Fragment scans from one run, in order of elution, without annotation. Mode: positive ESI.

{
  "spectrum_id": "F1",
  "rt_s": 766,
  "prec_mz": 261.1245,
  "peaks": {"68.9011": 17, "74.8990": 17, "80.0757": 22, "107.0460": 7, "131.0462": 13, "138.0362": 17, "146.0576": 20, "147.0641": 21, "150.0704": 17, "160.0029": 22, "162.8459": 19, "173.1152": 23, "175.0562": 100, "176.0592": 17, "188.0634": 83, "233.1167": 31, "245.1095": 19, "246.1006": 17, "247.1146": 40, "248.1142": 18, "254.1217": 25, "261.1226": 34}
}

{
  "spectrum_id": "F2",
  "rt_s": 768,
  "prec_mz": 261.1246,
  "peaks": {"136.1080": 22, "137.8867": 12, "145.8557": 24, "146.0552": 20, "147.0740": 17, "148.0693": 21, "150.9048": 19, "159.0633": 16, "162.0448": 15, "173.1126": 18, "173.8199": 25, "175.0586": 100, "176.0621": 21, "183.0979": 13, "188.0673": 19, "189.0669": 19, "200.1004": 12, "216.0558": 16, "216.0968": 19, "223.1236": 12, "230.0880": 19, "234.1060": 18, "236.1067": 14, "237.0031": 19, "241.0376": 17, "242.1475": 18, "245.1190": 35, "246.1068": 12, "246.9938": 15, "247.1188": 22, "248.1313": 22, "249.1256": 18, "258.1198": 14, "261.1260": 69}
}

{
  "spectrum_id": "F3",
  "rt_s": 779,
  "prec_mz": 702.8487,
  "peaks": {"158.9594": 11, "226.9457": 100, "227.9504": 7, "294.9299": 17, "362.9161": 31, "430.9032": 16, "567.3387": 6}
}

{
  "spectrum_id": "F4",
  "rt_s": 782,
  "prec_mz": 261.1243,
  "peaks": {"119.0563": 15, "122.0328": 16, "127.0290": 17, "130.0644": 16, "157.0627": 14, "158.2065": 10, "174.0508": 12, "175.0587": 100, "176.0574": 11, "183.8549": 14, "186.7901": 6, "187.0539": 13, "187.1219": 16, "188.0712": 22, "188.8701": 5, "193.9361": 13, "200.0947": 10, "234.1208": 14, "245.1119": 13, "246.1049": 13, "247.1313": 14, "248.1320": 12, "248.9859": 13, "249.9944": 13, "259.0474": 12, "261.1280": 39}
}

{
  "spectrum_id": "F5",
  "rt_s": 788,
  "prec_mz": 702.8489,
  "peaks": {"158.9605": 10, "226.9460": 100, "227.9529": 4, "294.9284": 7, "362.9156": 27, "430.9035": 10}
}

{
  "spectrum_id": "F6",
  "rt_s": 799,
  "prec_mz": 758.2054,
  "peaks": {"127.8283": 17, "159.1285": 19, "177.1160": 17, "221.0810": 27, "223.0542": 19, "239.0891": 23, "268.9818": 19, "281.0432": 52, "282.0469": 44, "299.0525": 100, "300.0566": 29, "301.0515": 36, "322.0502": 16, "341.0103": 32, "342.0114": 25, "355.0619": 68, "356.0598": 19, "357.0598": 19, "359.0190": 44, "360.0143": 23, "369.1065": 17, "415.0275": 63, "418.8726": 17, "429.0808": 56, "430.0779": 39, "431.0767": 21, "473.7553": 17, "474.9886": 27, "503.0985": 51, "504.0947": 44, "505.0880": 26, "566.2137": 16, "596.8954": 18, "638.7048": 18, "654.2203": 18, "755.8696": 17}
}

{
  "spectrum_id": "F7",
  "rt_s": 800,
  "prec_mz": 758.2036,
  "peaks": {"114.0893": 17, "147.0582": 28, "149.0414": 24, "150.0435": 18, "167.0495": 16, "207.0275": 28, "215.9418": 18, "217.8224": 15, "221.0827": 51, "223.0850": 16, "239.0867": 38, "281.0466": 71, "282.0470": 22, "283.0418": 19, "297.1060": 15, "299.0551": 100, "300.0530": 18, "302.0642": 19, "326.9718": 25, "341.0094": 23, "342.0122": 44, "355.0561": 27, "356.0557": 22, "357.0758": 18, "359.0175": 28, "401.9840": 29, "415.0272": 37, "416.0229": 21, "417.0317": 17, "429.0743": 71, "430.0776": 59, "503.0948": 88, "504.0952": 29, "505.0925": 20, "566.4551": 21, "712.9670": 16}
}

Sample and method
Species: Pseudomonas aeruginosa
Instrument: maXis
Method: maXis
Extract: crude extract
Strain: clinical isolate
Project: Pseudomonas aeruginosa clinic isolates crude extraction Dataset
Repository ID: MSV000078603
